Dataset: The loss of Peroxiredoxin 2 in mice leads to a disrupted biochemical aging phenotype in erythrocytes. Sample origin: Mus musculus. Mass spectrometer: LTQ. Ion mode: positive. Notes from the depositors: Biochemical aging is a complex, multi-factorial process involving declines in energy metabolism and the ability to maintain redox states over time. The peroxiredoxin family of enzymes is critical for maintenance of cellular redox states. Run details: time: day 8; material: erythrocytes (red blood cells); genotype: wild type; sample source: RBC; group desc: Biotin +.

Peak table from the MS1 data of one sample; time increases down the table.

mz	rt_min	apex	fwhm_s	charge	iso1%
213.0	1.12	3.5e4	2	-	-
221.2	1.12	1.3e4	5	-	-
546.8	1.12	1.1e4	2	-	-
296.0	1.12	1.0e4	3	-	-
259.0	1.12	8.7e3	4	-	-
253.1	1.12	8.3e3	8	-	-
357.9	1.12	8.0e3	3	-	-
512.7	1.12	7.7e3	4	-	-
107.2	1.13	3.5e4	3	-	-
175.1	1.13	2.9e4	3	-	-
607.9	1.13	2.7e4	3	-	-
579.5	1.13	2.5e4	2	1	31
300.9	1.13	2.0e4	3	-	-
286.0	1.13	1.6e4	3	-	-
101.2	1.13	1.5e4	14	-	-
509.7	1.13	1.2e4	3	-	-
403.8	1.13	1.2e4	2	-	-
447.1	1.13	1.1e4	3	-	-
362.4	1.13	1.1e4	3	-	-
335.2	1.13	9.4e3	3	-	-
430.0	1.13	8.8e3	3	-	-
257.1	1.13	7.4e3	4	-	-
340.0	1.13	2.6e4	2	-	-
757.6	1.13	1.8e4	3	1	64
255.1	1.13	1.5e4	6	-	-
302.2	1.13	1.3e4	3	-	-
403.0	1.13	1.2e4	3	-	-
365.1	1.13	1.1e4	2	1	33
284.0	1.13	1.1e4	2	-	-
177.3	1.13	1.1e4	2	-	-
743.9	1.13	9.3e3	2	-	-
252.0	1.14	1.1e4	2	-	-
759.5	1.14	7.0e3	3	-	-
125.2	1.14	6.9e3	12	-	-
229.1	1.15	1.8e4	5	-	-
290.1	1.16	1.2e4	6	-	-
912.9	1.16	1.2e4	2	-	-
372.3	1.16	8.1e3	2	-	-
392.1	1.16	7.9e3	5	-	-
251.1	1.16	3.5e4	1	-	-
670.9	1.16	1.7e4	2	1	35
392.8	1.16	1.3e4	2	1	42
369.3	1.16	1.3e4	10	-	-
292.1	1.17	4.9e4	2	1	15
443.7	1.17	4.8e4	3	1	24
655.9	1.17	2.2e4	2	-	-
259.0	1.17	1.3e4	2	-	-
443.5	1.18	2.7e4	3	1	43
289.0	1.18	1.7e4	3	-	-
330.0	1.18	1.6e4	5	-	-
412.0	1.18	7.2e3	4	-	-
110.3	1.20	7.4e3	4	-	-
209.9	1.20	3.9e4	10	-	-
223.9	1.20	2.3e4	4	-	-
744.0	1.20	1.7e4	4	1	33
526.9	1.20	1.2e4	5	-	-
227.1	1.20	8.3e3	11	-	-
205.1	1.21	3.5e4	10	-	-
197.0	1.21	2.3e4	11	-	-
136.2	1.22	1.9e4	10	-	-
214.1	1.22	8.4e3	10	-	-
349.0	1.23	5.4e4	3	1	16
332.6	1.23	4.8e4	2	-	-
685.9	1.23	1.3e4	2	-	-
228.1	1.23	9.1e3	9	-	-
111.1	1.23	7.7e3	5	-	-
762.8	1.23	7.3e3	2	-	-
333.3	1.24	1.0e4	2	-	-
508.2	1.24	7.4e3	3	-	-
382.0	1.25	8.5e3	3	-	-
383.1	1.25	5.4e4	2	1	19
247.1	1.25	2.0e4	3	-	-
248.1	1.25	1.4e4	2	-	-
209.1	1.26	1.7e4	10	-	-
278.3	1.26	1.2e4	10	-	-
344.1	1.27	3.0e4	2	1	19
121.1	1.27	2.4e4	3	-	-
211.0	1.27	1.2e4	19	-	-
352.2	1.27	9.1e3	3	-	-
366.1	1.28	1.5e4	2	1	37
160.1	1.28	1.2e4	4	-	-
194.1	1.28	1.5e4	10	-	-
167.0	1.29	3.1e4	34	-	-
276.1	1.29	2.4e4	2	1	28
329.2	1.29	8.2e3	9	-	-
145.1	1.30	2.2e4	11	-	-
207.1	1.30	1.2e4	9	-	-
191.1	1.30	1.1e4	6	-	-
237.1	1.30	1.1e4	3	-	-
242.2	1.30	9.6e3	3	-	-
470.1	1.30	2.8e4	2	1	20
235.0	1.30	1.9e4	4	-	-
146.2	1.30	1.9e4	5	-	-
556.1	1.30	1.6e4	2	1	21
147.1	1.31	6.0e4	3	-	-
336.1	1.31	1.3e4	3	-	-
237.9	1.31	8.3e3	3	-	-
274.1	1.32	1.7e4	3	1	32
190.1	1.32	1.5e4	12	-	-
424.0	1.32	1.5e4	3	-	-
132.1	1.32	1.3e4	10	-	-
248.1	1.32	1.1e4	2	-	-
230.1	1.32	9.0e3	12	-	-
198.0	1.33	3.6e4	15	-	-
262.1	1.33	1.4e4	2	-	-
260.0	1.33	1.1e4	2	-	-
291.9	1.34	3.8e4	2	-	-
370.2	1.34	3.1e4	3	-	-
373.0	1.34	1.4e4	3	-	-
639.3	1.34	1.4e4	2	-	-
366.0	1.34	1.3e4	2	-	-
128.2	1.34	1.3e4	19	-	-
824.0	1.34	1.3e4	3	-	-
397.1	1.34	1.2e4	3	1	38
635.2	1.34	1.2e4	3	-	-
790.7	1.34	7.9e3	2	-	-
672.3	1.34	7.8e3	2	-	-
355.1	1.35	3.2e4	2	1	26
609.6	1.35	1.6e4	3	-	-
314.0	1.35	1.2e4	3	-	-
408.2	1.35	1.1e4	4	1	43
703.2	1.35	1.1e4	3	-	-
636.1	1.35	1.0e4	2	-	-
399.4	1.35	8.0e3	4	-	-
374.1	1.35	7.9e3	3	-	-
358.3	1.35	7.9e3	2	-	-
378.1	1.35	7.1e3	2	-	-
319.7	1.35	7.1e3	2	-	-
182.1	1.35	6.2e4	2	-	-
336.7	1.35	2.6e4	2	-	-
640.8	1.35	2.1e4	1	-	-
666.0	1.35	1.8e4	2	1	56
239.1	1.35	1.3e4	11	-	-
320.2	1.35	1.2e4	1	-	-
246.0	1.35	1.1e4	16	-	-
668.0	1.35	1.0e4	2	-	-
334.3	1.35	7.7e3	2	-	-
446.1	1.35	7.2e3	3	-	-
347.3	1.36	9.5e3	2	-	-
209.2	1.37	1.8e4	9	-	-
354.2	1.37	1.3e4	6	-	-
605.8	1.38	6.1e4	8	-	-
241.2	1.38	2.0e4	5	-	-
388.2	1.39	3.6e4	2	1	14
180.1	1.39	3.0e4	9	-	-
262.1	1.39	2.1e4	2	1	28
200.1	1.39	1.4e4	8	-	-
380.1	1.39	1.3e4	2	-	-
238.1	1.40	1.6e4	2	-	-
226.1	1.41	1.4e4	3	-	-
116.1	1.41	1.3e4	41	-	-
606.8	1.41	1.2e4	9	-	-
328.1	1.41	1.2e4	5	-	-
329.9	1.42	1.9e4	6	-	-
175.0	1.42	1.3e4	9	-	-
214.1	1.42	1.3e4	10	-	-
222.0	1.42	1.3e4	9	-	-
190.1	1.42	1.3e4	8	-	-
166.0	1.42	4.8e4	21	-	-
234.0	1.42	3.3e4	9	-	-
232.0	1.42	1.4e4	7	-	-
362.1	1.42	8.5e3	1	-	-
205.1	1.43	3.3e4	8	-	-
204.1	1.43	2.0e4	9	-	-
233.2	1.43	1.7e4	9	-	-
322.1	1.44	4.8e4	2	1	18
207.1	1.44	1.1e4	8	-	-
268.1	1.45	1.5e4	2	-	-
230.1	1.45	8.5e3	9	-	-
121.1	1.48	3.7e4	7	-	-
164.0	1.48	2.7e4	9	-	-
256.1	1.48	9.3e3	8	-	-
365.2	1.48	7.9e3	3	-	-
168.1	1.48	5.4e4	9	-	-
366.2	1.49	1.3e4	3	-	-
157.1	1.50	4.5e4	6	-	-
319.1	1.50	1.2e4	4	-	-
351.2	1.50	7.1e3	3	-	-
266.0	1.50	3.8e4	2	-	-
283.0	1.50	2.6e4	2	-	-
589.8	1.50	2.0e4	2	-	-
422.9	1.50	1.7e4	4	-	-
368.1	1.50	1.7e4	2	-	-
590.9	1.50	1.4e4	2	-	-
370.6	1.50	1.2e4	3	-	-
740.1	1.50	1.2e4	2	-	-
286.9	1.50	1.2e4	3	-	-
291.1	1.50	1.1e4	2	-	-
427.3	1.50	9.6e3	3	-	-
343.9	1.50	8.1e3	5	-	-
381.0	1.50	8.0e3	2	-	-
782.9	1.50	7.1e3	3	-	-
529.9	1.51	2.6e4	3	-	-
285.1	1.51	2.2e4	3	-	-
412.9	1.51	1.3e4	3	-	-
447.0	1.51	1.2e4	3	-	-
524.9	1.51	1.1e4	2	-	-
281.0	1.51	1.1e4	3	-	-
248.1	1.51	1.1e4	3	-	-
315.0	1.51	1.0e4	3	-	-
328.2	1.51	9.9e3	3	-	-
297.1	1.51	8.2e3	3	-	-
303.0	1.51	7.8e3	4	-	-
349.8	1.51	7.5e3	3	-	-
252.1	1.51	7.1e3	2	-	-
329.3	1.52	1.3e4	2	-	-
371.1	1.52	8.3e3	2	-	-
262.2	1.53	2.6e4	3	1	20
336.1	1.53	2.1e4	1	-	-
380.1	1.54	2.7e4	2	-	-
125.2	1.54	1.1e4	20	-	-
411.0	1.55	7.4e3	6	-	-
261.1	1.55	8.1e3	4	-	-
444.2	1.55	7.5e3	3	-	-
335.2	1.55	7.5e3	2	-	-
669.2	1.56	1.3e4	2	1	27
487.8	1.56	9.5e3	1	-	-
411.7	1.56	7.2e3	3	-	-
205.1	1.57	3.2e4	19	-	-
122.2	1.57	1.0e4	20	-	-
203.0	1.60	1.4e4	20	-	-
206.1	1.61	1.6e4	20	-	-
226.1	1.61	1.4e4	3	-	-
202.0	1.61	2.2e4	21	-	-
162.1	1.61	1.7e4	20	-	-
312.5	1.63	8.2e3	2	-	-
323.2	1.64	3.6e4	2	-	-
645.1	1.64	2.6e4	2	-	-
253.1	1.64	7.9e3	14	-	-
182.0	1.65	6.4e4	2	-	-
187.0	1.65	3.7e4	11	-	-
336.9	1.65	3.3e4	2	1	21
302.1	1.65	9.2e3	2	-	-
352.1	1.66	1.2e4	2	1	27
101.2	1.67	1.5e4	21	-	-
422.1	1.68	7.1e3	3	-	-
144.1	1.68	1.2e4	16	-	-
134.1	1.70	2.7e4	5	-	-
117.1	1.71	1.8e4	12	-	-
244.1	1.71	9.3e3	7	-	-
329.4	1.71	9.6e3	3	-	-
240.1	1.72	2.2e4	2	-	-
209.1	1.73	2.0e4	8	-	-
422.1	1.73	1.5e4	2	1	18
491.1	1.74	1.9e4	2	1	30
267.1	1.75	7.3e3	4	-	-
272.1	1.76	7.4e3	21	-	-
120.2	1.77	8.0e3	19	-	-
121.1	1.79	4.8e4	19	-	-
191.1	1.79	2.7e4	2	-	-
375.5	1.80	6.9e3	6	-	-
419.1	1.80	8.4e3	4	1	32
156.1	1.80	7.0e3	20	-	-
105.1	1.82	2.0e4	4	-	-
200.1	1.82	1.6e4	20	-	-
236.0	1.82	8.0e3	19	-	-
185.1	1.83	6.0e4	2	-	-
228.1	1.83	1.0e4	10	-	-
302.2	1.84	4.0e4	2	1	29
274.0	1.84	7.3e3	4	-	-
276.1	1.84	7.3e3	4	-	-
234.0	1.85	5.2e4	72	-	-
243.2	1.85	3.2e4	2	-	-
531.1	1.85	2.5e4	3	1	34
280.1	1.85	2.2e4	2	-	-
369.4	1.85	1.3e4	2	-	-
360.0	1.85	1.1e4	2	1	22
397.2	1.85	1.0e4	5	-	-
108.2	1.85	9.4e3	5	-	-
567.9	1.85	3.3e4	2	1	45
345.0	1.85	2.4e4	3	-	-
446.1	1.85	1.8e4	2	-	-
307.3	1.85	1.5e4	2	-	-
317.4	1.85	1.3e4	3	-	-
368.1	1.85	1.3e4	2	-	-
318.9	1.85	1.1e4	3	-	-
320.1	1.85	9.4e3	2	1	33
583.7	1.85	9.3e3	3	-	-
398.2	1.85	8.8e3	2	-	-
273.0	1.85	8.4e3	4	-	-
387.9	1.85	8.0e3	2	-	-
448.8	1.85	7.1e3	2	1	23
342.1	1.85	7.1e3	2	-	-
358.1	1.85	7.0e3	3	-	-
305.1	1.86	2.0e4	2	1	27
563.6	1.86	1.3e4	3	-	-
389.7	1.86	9.6e3	2	-	-
285.1	1.86	7.6e3	5	-	-
275.1	1.86	7.0e3	3	-	-
428.0	1.86	6.9e3	2	-	-
354.1	1.87	1.2e4	5	1	29
286.1	1.87	1.0e4	7	-	-
338.0	1.87	7.6e3	3	-	-
329.8	1.87	2.5e4	14	-	-
278.3	1.87	1.3e4	11	-	-
225.1	1.89	1.7e4	3	-	-
394.4	1.90	1.6e4	9	-	-
100.1	1.90	5.7e4	3	-	-
380.2	1.90	1.3e4	2	1	31
411.1	1.90	7.4e3	11	-	-
222.0	1.91	1.2e4	21	-	-
323.6	1.91	7.5e3	9	-	-
219.1	1.92	1.1e4	16	-	-
125.1	1.92	9.1e3	21	-	-
475.0	1.93	9.0e3	2	1	30
156.2	1.93	7.5e3	20	-	-
217.1	1.94	4.7e4	20	-	-
160.1	1.95	2.0e4	6	-	-
436.0	1.96	5.2e4	2	1	20
231.1	1.98	3.8e4	2	-	-
531.1	1.98	3.7e4	2	1	27
240.1	1.98	1.3e4	3	-	-
246.0	1.98	1.3e4	10	-	-
266.2	1.98	1.0e4	2	-	-
184.1	1.99	1.6e4	22	-	-
422.0	2.01	9.7e3	3	1	24
316.2	2.02	2.4e4	2	-	-
527.1	2.02	1.2e4	2	1	12
409.1	2.03	1.1e4	3	1	40
242.1	2.05	1.8e4	2	-	-
204.1	2.05	2.3e4	21	-	-
445.1	2.06	1.9e4	2	1	30
293.2	2.08	9.0e3	2	-	-
201.0	2.08	1.9e4	41	-	-
121.1	2.09	5.3e4	20	-	-
216.1	2.09	1.5e4	21	-	-
230.1	2.10	1.1e4	11	-	-
229.0	2.11	2.3e4	3	-	-
190.1	2.11	1.9e4	21	-	-
279.9	2.12	3.2e4	4	-	-
194.1	2.13	2.3e4	21	-	-
402.3	2.14	7.8e3	2	-	-
329.2	2.14	1.3e4	18	-	-
239.1	2.14	1.1e4	41	-	-
284.1	2.14	8.9e3	2	-	-
250.0	2.14	8.3e3	9	-	-
259.2	2.14	7.4e3	8	-	-
139.1	2.17	2.0e4	21	-	-
161.0	2.17	1.4e4	21	-	-
129.1	2.17	4.9e4	4	-	-
146.1	2.17	3.8e4	3	-	-
300.3	2.19	3.8e4	2	-	-
599.4	2.19	1.3e4	2	1	34
232.1	2.21	4.5e4	2	-	-
518.5	2.21	1.4e4	4	-	-
392.0	2.21	9.7e3	7	1	38
294.1	2.21	7.4e3	5	-	-
378.9	2.21	7.3e3	2	-	-
340.5	2.22	2.3e4	2	1	25
604.0	2.22	1.5e4	2	-	-
312.1	2.22	1.4e4	2	-	-
128.2	2.22	1.3e4	43	-	-
309.0	2.22	1.0e4	3	-	-
532.1	2.22	9.8e3	2	-	-
357.8	2.22	9.7e3	3	-	-
339.0	2.22	9.2e3	2	-	-
310.0	2.22	7.2e3	3	-	-
417.3	2.22	4.2e4	3	-	-
343.8	2.22	9.9e3	4	-	-
318.1	2.22	9.0e3	5	-	-
343.0	2.22	8.5e3	3	-	-
339.8	2.22	7.9e3	3	-	-
322.2	2.22	7.1e3	5	-	-
340.9	2.23	7.9e3	3	-	-
205.1	2.24	5.6e4	2	-	-
134.2	2.24	1.4e4	29	-	-
117.1	2.24	1.1e4	7	-	-
261.1	2.25	9.0e3	4	-	-
316.2	2.27	6.2e4	2	1	25
275.1	2.27	1.9e4	2	-	-
410.7	2.27	9.2e3	5	-	-
284.1	2.27	1.4e4	2	-	-
164.0	2.28	5.0e4	23	-	-
239.2	2.28	1.6e4	12	-	-
445.1	2.28	1.5e4	3	-	-
259.1	2.28	9.1e3	2	-	-
159.1	2.29	2.0e4	45	-	-
252.1	2.29	7.9e3	4	-	-
148.2	2.30	2.6e4	45	-	-
244.1	2.30	2.4e4	2	-	-
245.1	2.30	1.6e4	5	-	-
300.2	2.32	3.3e4	2	-	-
599.3	2.32	1.3e4	1	1	11
390.6	2.32	1.2e4	3	-	-
445.1	2.33	2.1e4	2	-	-
246.1	2.33	1.8e4	2	-	-
247.1	2.33	8.8e3	9	-	-
259.9	2.34	1.2e4	23	-	-
121.1	2.35	4.8e4	21	-	-
165.0	2.36	2.8e4	24	-	-
283.1	2.36	9.4e3	9	-	-
328.1	2.39	8.8e3	2	-	-
445.1	2.40	6.0e4	2	1	25
394.4	2.41	2.2e4	7	-	-
533.1	2.41	1.2e4	2	-	-
155.1	2.41	1.6e4	46	-	-
473.2	2.44	7.0e3	2	-	-
445.1	2.45	6.2e4	2	1	21
194.0	2.45	2.3e4	24	-	-
468.1	2.46	4.2e4	2	1	18
